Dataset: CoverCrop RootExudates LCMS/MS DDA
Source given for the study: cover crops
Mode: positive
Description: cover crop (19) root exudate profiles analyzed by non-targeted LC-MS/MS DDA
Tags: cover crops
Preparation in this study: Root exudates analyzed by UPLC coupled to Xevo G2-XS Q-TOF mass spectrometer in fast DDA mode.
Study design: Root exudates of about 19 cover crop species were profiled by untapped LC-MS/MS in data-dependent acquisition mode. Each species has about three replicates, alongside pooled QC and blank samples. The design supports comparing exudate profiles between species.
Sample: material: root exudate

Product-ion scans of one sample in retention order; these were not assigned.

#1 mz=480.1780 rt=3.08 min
strong (>30%): 115.088 132.066 137.062 140.084 272.152 275.199 282.154 292.171 331.109 352.704 365.118 399.155 410.209 427.158 436.668 462.193 463.267 480.176

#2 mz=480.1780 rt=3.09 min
strong (>30%): 132.066 152.036 251.142 271.140 272.150 277.081 281.156 319.151 321.145 331.071 359.029 381.109 390.156 391.178 421.199 463.205
medium (5-30%): 195.120 236.131

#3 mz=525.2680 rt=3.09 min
strong (>30%): 172.135 231.086 262.042 268.103 270.131 273.045 278.113 281.093 287.058 350.116 393.249 397.187 435.042 435.252 455.172 485.174 489.268 509.301

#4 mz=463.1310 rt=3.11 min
strong (>30%): 133.061 205.052 225.092 237.128 250.150 291.163 325.122 327.061 341.135 401.150
medium (5-30%): 136.076 196.142 213.087 217.103 315.115 399.101 404.083 426.207

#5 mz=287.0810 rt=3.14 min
strong (>30%): 225.092 225.105
medium (5-30%): 98.097 107.046 107.052 119.049 119.056 135.046 147.046 164.069 179.085 179.096 182.077 197.100 226.098 239.078
weak (<5%): 160.085 224.050

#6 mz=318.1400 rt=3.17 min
strong (>30%): 225.092 237.092
medium (5-30%): 166.075 178.085 179.084 181.066 181.074 181.106 197.091 197.106 207.083 209.095 226.093 226.102 237.106 238.093 238.105 300.160

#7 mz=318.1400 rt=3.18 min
strong (>30%): 197.101 225.090 237.094
medium (5-30%): 86.046 124.116 147.039 166.074 179.086 181.097 183.048 197.110 200.128 212.141 214.055 225.100 237.125 238.091 300.165

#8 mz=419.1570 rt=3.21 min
strong (>30%): 132.068 225.091
medium (5-30%): 96.044 114.053 150.076 153.065 213.085 225.099 227.117 237.095 270.112 312.138 321.170 325.133 331.179 359.178 383.173 401.184

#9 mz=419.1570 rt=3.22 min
strong (>30%): 225.091
medium (5-30%): 96.042 96.047 114.053 119.054 132.068 144.072 167.084 213.090 213.103 226.094 260.094 266.123 270.114 271.116 282.096 297.062 366.142

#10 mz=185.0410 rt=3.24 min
strong (>30%): 140.051 167.061
medium (5-30%): 84.963 112.113 130.067 130.074 140.058 141.054 156.075 167.071 168.065
weak (<5%): 84.081 97.968 105.067 122.104 131.085 142.131 151.056

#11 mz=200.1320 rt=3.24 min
strong (>30%): 157.088
medium (5-30%): 72.046 72.935 96.085 96.957 96.963 97.971 112.116 117.934 118.110 127.055 128.051 136.120 154.069 157.100 158.093 159.097 182.093

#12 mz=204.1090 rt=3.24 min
strong (>30%): 54.046 79.996 103.057 115.057 130.048 132.055 132.082 133.033 146.084 160.109 161.031 161.117 162.132 176.106 176.117 186.069
medium (5-30%): 159.086 164.065

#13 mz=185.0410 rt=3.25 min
strong (>30%): 140.047 140.056 167.058 167.069
medium (5-30%): 84.958 91.051 117.074 128.061 130.062 130.072 141.073 145.106 152.061 157.074 165.072 168.066 170.059 170.080

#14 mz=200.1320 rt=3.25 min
strong (>30%): 157.089
medium (5-30%): 72.942 112.112 112.120 127.053 127.066 128.063 149.027 154.068 155.075 156.082 158.095
weak (<5%): 55.936 89.945 96.056 96.962 104.047 117.931

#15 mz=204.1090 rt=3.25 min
strong (>30%): 117.057 118.065 122.089 132.079 134.067 134.101 145.087 159.043 160.111 161.125 162.130 163.056 164.053 164.064 177.110 186.141 187.035 202.121

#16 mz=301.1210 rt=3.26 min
strong (>30%): 178.087 225.091
medium (5-30%): 83.092 91.057 107.052 112.113 119.050 119.057 146.062 147.044 153.077 169.109 179.090 203.080 213.098 226.103 229.074 271.108

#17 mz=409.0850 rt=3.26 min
strong (>30%): 70.065 122.028 144.104 191.034 206.118 217.092 223.077 232.968 247.061 261.084 323.117 365.115 365.129 366.125 380.218 391.133 392.150 392.201

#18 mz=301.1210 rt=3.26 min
strong (>30%): 178.089 225.093
medium (5-30%): 101.008 107.050 119.049 133.032 147.044 166.008 179.086 197.097 220.124 226.095 227.113 227.189
weak (<5%): 128.105 148.969 157.092 219.100

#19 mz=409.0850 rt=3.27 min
strong (>30%): 365.120
medium (5-30%): 100.113 125.030 245.116 247.065 274.128 280.193 281.156 305.091 307.118 323.111 347.119 364.189 365.020 365.142 366.131 391.226 392.079

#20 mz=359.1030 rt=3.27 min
strong (>30%): 97.038 98.029 115.093 128.070 153.031 154.098 169.081 181.109 183.066 213.143 225.095 243.125 259.101 259.114 265.082 279.119 321.154 342.131

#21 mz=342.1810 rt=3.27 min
strong (>30%): 158.091 175.120 243.109
medium (5-30%): 111.057 112.093 116.073 159.100 182.095 184.072 211.150 217.966 220.956 242.116 243.175 264.127 297.082 302.094 325.175

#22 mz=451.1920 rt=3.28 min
strong (>30%): 150.104 178.094 204.981 204.989 305.172 332.166 407.252 407.267 407.283 408.268 434.201
medium (5-30%): 97.036 127.079 307.087 324.150 330.151 433.157 433.333

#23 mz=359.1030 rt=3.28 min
strong (>30%): 100.114 110.103 149.027 164.083 169.135 179.080 184.137 197.084 200.134 217.102 243.124 261.130 261.142 278.182 285.084 287.159 301.888 324.089

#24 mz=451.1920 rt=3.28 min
strong (>30%): 109.109 204.986 255.072 340.028 407.266 420.083 434.211
medium (5-30%): 119.048 213.089 256.118 260.075 264.094 302.206 337.195 369.173 393.111 434.179 436.248

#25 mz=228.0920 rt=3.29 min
strong (>30%): 82.031 128.036
medium (5-30%): 72.045 99.003 100.038 100.044 108.054 112.112 119.084 187.089
weak (<5%): 83.088 84.044 106.066 107.009 123.019 123.091 129.074 130.050

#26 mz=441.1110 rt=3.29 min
strong (>30%): 267.083 267.096 297.111 329.085 379.137 381.122
medium (5-30%): 86.100 148.077 227.065 267.075 298.094 352.120 379.169 380.134 382.119 423.117 424.162 424.191

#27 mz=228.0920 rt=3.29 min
strong (>30%): 82.029 100.040 128.030 128.038
medium (5-30%): 82.036 83.083 84.046 91.061 110.030 112.039 112.046 112.110 129.036 140.140 145.098 169.070 182.029 200.089

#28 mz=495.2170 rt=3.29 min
strong (>30%): 132.060 132.067 138.058 186.119 205.046 213.091 214.100 225.043 345.150 365.167 375.211 391.156 408.939 409.160 434.146 455.060 477.186 478.192

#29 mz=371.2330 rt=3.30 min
strong (>30%): 210.149
medium (5-30%): 96.083 114.090 128.070 182.156 204.988 209.163 211.150 215.058 227.174 228.172 244.206 311.053
weak (<5%): 103.039 114.097 211.163 213.095 354.071

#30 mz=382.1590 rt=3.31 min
strong (>30%): 84.082 144.105
medium (5-30%): 127.035 144.097 187.069 244.053 288.141 294.191
weak (<5%): 83.092 109.036 123.053 124.073 126.089 144.067 186.100 203.162 263.987 288.131

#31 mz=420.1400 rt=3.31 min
strong (>30%): 213.094
medium (5-30%): 82.072 111.046 132.066 144.066 172.065 182.107 190.077 223.936 231.106 253.078 253.087 259.148 270.145 284.144 324.131 360.207 376.090

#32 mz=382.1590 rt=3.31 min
strong (>30%): 84.080 84.085 144.102
medium (5-30%): 85.033 85.088 107.053 119.050 126.052 126.094 130.067 142.086 270.140 271.136 288.150
weak (<5%): 124.078 187.149 241.042 269.051

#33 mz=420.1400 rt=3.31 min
strong (>30%): 132.066 213.091
medium (5-30%): 119.047 119.054 144.069 150.891 172.058 172.071 175.092 190.072 214.094 241.096 252.005 253.093 254.096 280.121 305.169 376.215

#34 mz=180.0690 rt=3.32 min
strong (>30%): 152.064
medium (5-30%): 51.025 77.037 79.063 81.069 81.076 91.051 91.057 94.081 100.042 107.049 109.101 135.094 139.053 151.062 153.065 153.075 166.076

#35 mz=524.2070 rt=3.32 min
strong (>30%): 150.082 164.077 213.093
medium (5-30%): 128.077 132.064 213.105 214.097 225.094 226.113 294.109 327.172 356.160 360.153 455.204 464.192 478.173 482.218 519.795

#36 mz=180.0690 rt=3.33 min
strong (>30%): 152.063 153.069
medium (5-30%): 79.057 81.069 93.071 98.961 110.102 135.099 139.058 140.055 151.061
weak (<5%): 81.078 83.016 93.080 107.051 107.088 122.059 138.020

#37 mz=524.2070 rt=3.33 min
strong (>30%): 132.069 213.090 218.137
medium (5-30%): 72.045 137.082 164.110 213.100 244.099 245.079 294.124 316.024 320.129 356.164 374.165 392.186 404.205 434.199 435.218

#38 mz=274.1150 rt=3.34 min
strong (>30%): 169.106 197.097 197.105 225.095
medium (5-30%): 107.049 114.129 131.050 141.069 154.083 167.085 167.093 169.098 170.104 179.087 181.067 182.067 182.077 198.098

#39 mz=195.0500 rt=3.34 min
strong (>30%): 152.064 165.072 166.079 167.086 176.066
medium (5-30%): 81.075 105.043 115.059 150.069 151.054 153.065 153.074 168.089 177.063 177.072 178.071 181.057 181.067

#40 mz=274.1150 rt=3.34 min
strong (>30%): 169.103 197.097
medium (5-30%): 107.051 141.066 154.078 155.091 167.086 167.094 169.096 179.090 180.087 181.067 181.076 182.071 198.101 207.083 210.067 225.090

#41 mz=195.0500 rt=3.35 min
strong (>30%): 152.064 165.072 176.061
medium (5-30%): 141.069 151.053 153.068 166.074 166.085 167.083 167.092 177.064 177.071 181.068
weak (<5%): 86.076 115.053 151.061 151.080 178.070

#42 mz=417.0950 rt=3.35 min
strong (>30%): 267.064 297.077 381.101
medium (5-30%): 86.100 134.068 198.092 213.087 250.104 298.081 307.095 309.066 311.087 327.088 351.080 382.097 399.101 399.117 400.111

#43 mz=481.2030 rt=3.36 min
strong (>30%): 153.067 158.049 212.114 245.110 249.159 276.060 281.149 305.148 308.168 309.193 322.195 332.098 349.180 353.148 361.100 381.062 427.117 464.199

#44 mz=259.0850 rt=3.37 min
strong (>30%): 111.048 111.090 114.093 119.047
medium (5-30%): 89.021 91.054 107.050 108.055 119.053 132.086 135.042 139.079 149.026 153.058 155.993 169.059 178.097 214.154

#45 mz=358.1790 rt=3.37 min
strong (>30%): 103.040
medium (5-30%): 87.042 89.057 89.062 112.115 131.071 133.088 134.088 153.095 175.095 196.132 196.141 203.082 213.053 261.122 268.116 283.181 297.047

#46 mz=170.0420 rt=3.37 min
strong (>30%): 141.072
medium (5-30%): 115.054 115.067 116.062 128.060 128.072 142.076 144.055 151.054 152.059 153.068 153.078 154.073 168.054 168.081
weak (<5%): 88.982 127.057 128.054

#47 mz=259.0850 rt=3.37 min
strong (>30%): 107.049 114.091 114.097 119.045 119.054 178.089
medium (5-30%): 91.057 108.029 111.046 135.044 135.054 136.936 137.056 139.076 153.059 166.072 244.120 244.131

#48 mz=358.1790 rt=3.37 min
strong (>30%): 86.067 89.061 103.039
medium (5-30%): 87.050 89.069 111.047 131.073 133.086 147.049 182.170 196.137 205.169 210.151 230.081 260.157 270.110 344.121 349.198

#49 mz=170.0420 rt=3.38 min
strong (>30%): 141.070
medium (5-30%): 115.057 116.057 127.057 127.063 128.062 142.067 142.076 151.056 152.060 152.072 153.072 155.075 168.085
weak (<5%): 115.066 127.051 154.068 168.062

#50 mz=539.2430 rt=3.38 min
strong (>30%): 72.048 103.083 127.096 132.065 167.083 213.082 213.091 213.102 229.047 271.146 301.106 336.073 351.089 421.146 424.227 451.303 479.182 496.220

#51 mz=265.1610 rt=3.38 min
strong (>30%): 69.044 151.129 183.114 247.184
medium (5-30%): 126.054 126.094 141.071 151.120 153.071 165.101 169.110 171.087 178.078 179.099 182.069 182.081 184.135 197.095

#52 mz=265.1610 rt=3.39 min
strong (>30%): 151.124 183.115 247.181
medium (5-30%): 69.041 69.047 69.050 108.080 131.084 165.036 165.104 171.085 182.083 184.143 197.102 215.096 222.110 247.167 248.121

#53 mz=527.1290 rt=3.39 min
strong (>30%): 86.096 213.086 213.097 223.142 241.156 256.172 263.138 283.023 283.032 353.017 361.097 363.239 365.152 378.242 396.255 453.132 506.569 508.411

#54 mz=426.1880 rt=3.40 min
strong (>30%): 84.083 100.112 270.133
medium (5-30%): 100.122 121.071 124.082 144.100 144.105 180.160 187.068 265.193 284.202 288.141 288.155 289.148 381.124 408.203 408.217

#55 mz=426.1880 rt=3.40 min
strong (>30%): 84.082 100.110 100.117
medium (5-30%): 83.086 84.093 85.028 101.118 144.100 144.109 164.077 210.153 213.088 270.139 288.142 291.070 368.172 408.203 417.688

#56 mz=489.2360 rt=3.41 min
strong (>30%): 213.092
medium (5-30%): 114.088 114.096 214.099 330.172
weak (<5%): 128.109 185.094 196.091 230.129 242.132 260.100 293.202 305.085 306.024 349.158 358.201 364.113 371.125

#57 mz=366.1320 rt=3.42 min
strong (>30%): 107.047 119.056 125.046 136.071 140.025 202.084 219.159 231.188 240.107 251.020 256.026 263.134 284.054 296.186 320.146 321.124 348.188 358.114

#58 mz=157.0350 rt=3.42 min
strong (>30%): 128.062
medium (5-30%): 103.053 115.056 127.054 127.063 129.067 131.051 141.069 142.079
weak (<5%): 91.056 103.061 115.048 131.059 132.057 141.079 141.091 142.065 143.074

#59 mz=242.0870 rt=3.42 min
strong (>30%): 91.051 91.057 107.049 107.058 119.047 119.054
medium (5-30%): 84.049 86.096 108.095 112.119 122.035 123.107 154.075 168.069 172.077 181.066 215.076 216.120

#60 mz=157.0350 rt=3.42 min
strong (>30%): 128.062 129.068
medium (5-30%): 103.054 115.055 116.061 127.050 127.058 130.077 131.048 141.068 142.078
weak (<5%): 72.989 91.059 101.042 107.044 116.975 139.058 141.077

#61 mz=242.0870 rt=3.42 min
strong (>30%): 91.055 107.054 119.051
medium (5-30%): 77.040 84.042 91.050 107.047 108.052 120.058 123.082 136.086 141.069 165.072 166.088 169.109 182.077 197.061 200.065

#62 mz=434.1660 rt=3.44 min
strong (>30%): 114.064 119.050 126.061 132.070 132.110 136.078 162.059 179.081 185.071 222.066 225.087 230.085 266.098 285.135 311.127 362.126 370.182 417.179

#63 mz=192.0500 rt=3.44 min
strong (>30%): 110.061 151.055
medium (5-30%): 68.982 77.039 82.016 91.052 118.073 136.127 150.054 152.055 174.065
weak (<5%): 80.053 98.977 110.995 125.961 134.036 134.059 146.095

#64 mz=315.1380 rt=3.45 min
strong (>30%): 225.094
medium (5-30%): 91.059 118.062 135.040 197.088 197.096 206.075 207.081 213.098 216.065 226.089 228.177 233.064 236.986 253.079 253.092 297.188 298.139

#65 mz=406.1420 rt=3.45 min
strong (>30%): 150.092 165.063 176.047 176.106 213.099 270.183 274.093 305.158 319.130 319.147 319.173 344.232 362.130 363.198 364.160 389.178
medium (5-30%): 180.050 186.108

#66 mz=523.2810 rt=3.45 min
strong (>30%): 145.109 161.082 205.082 209.064 247.127 269.016 281.097 285.109 323.218 337.212 347.165 350.208 373.150 381.220 389.057 431.077 470.192 487.259

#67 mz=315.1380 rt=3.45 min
strong (>30%): 225.094
medium (5-30%): 84.965 107.047 107.055 119.051 119.069 169.105 170.067 182.078 197.095 213.088 213.099 226.094 234.106 253.084 284.125 297.135 315.139

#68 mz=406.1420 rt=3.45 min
strong (>30%): 114.055 129.097 144.085 213.093 225.072 227.086 234.096 252.071 256.145 264.070 305.159 317.168 319.133 319.155 363.152 363.167 364.177 380.101

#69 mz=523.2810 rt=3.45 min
strong (>30%): 133.081 178.117 213.124 245.215 259.116 280.108 293.170 307.008 313.064 325.111 337.212 339.070 344.929 355.170 367.146 382.112 392.195 477.138

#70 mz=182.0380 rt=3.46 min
strong (>30%): 97.972 153.068 165.077
medium (5-30%): 56.941 56.947 97.965 98.981 100.936 101.037 128.058 131.066 137.062 140.042 141.077 152.058 152.067 154.011 166.070

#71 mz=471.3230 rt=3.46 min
strong (>30%): 99.096 100.117 114.092 177.121 184.079 203.081 241.158 247.112 277.114 299.123 321.083 339.017 343.145 369.174 370.131 433.811 437.133 455.254

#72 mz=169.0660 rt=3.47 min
strong (>30%): 115.051 115.058 141.072 142.083 153.067 154.075 169.066
medium (5-30%): 68.990 82.964 105.081 110.961 128.059 128.065 141.079 142.073 151.058 153.081 154.084

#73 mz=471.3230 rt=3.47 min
strong (>30%): 70.068 171.105 179.077 183.147 185.080 199.180 228.164 232.159 245.190 284.212 297.048 297.166 306.192 310.036 358.270 372.259 440.184 453.350

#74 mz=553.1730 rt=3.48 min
strong (>30%): 132.067 168.115 215.039 228.128 251.109 293.124 306.126 307.085 309.193 331.130 347.928 393.172 428.692 430.133 464.195 471.658 536.175 536.193
